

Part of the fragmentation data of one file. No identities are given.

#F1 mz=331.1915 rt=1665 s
mass <- c(301.1792, 302.1844, 331.1905)
ab <- c(43, 11, 100)
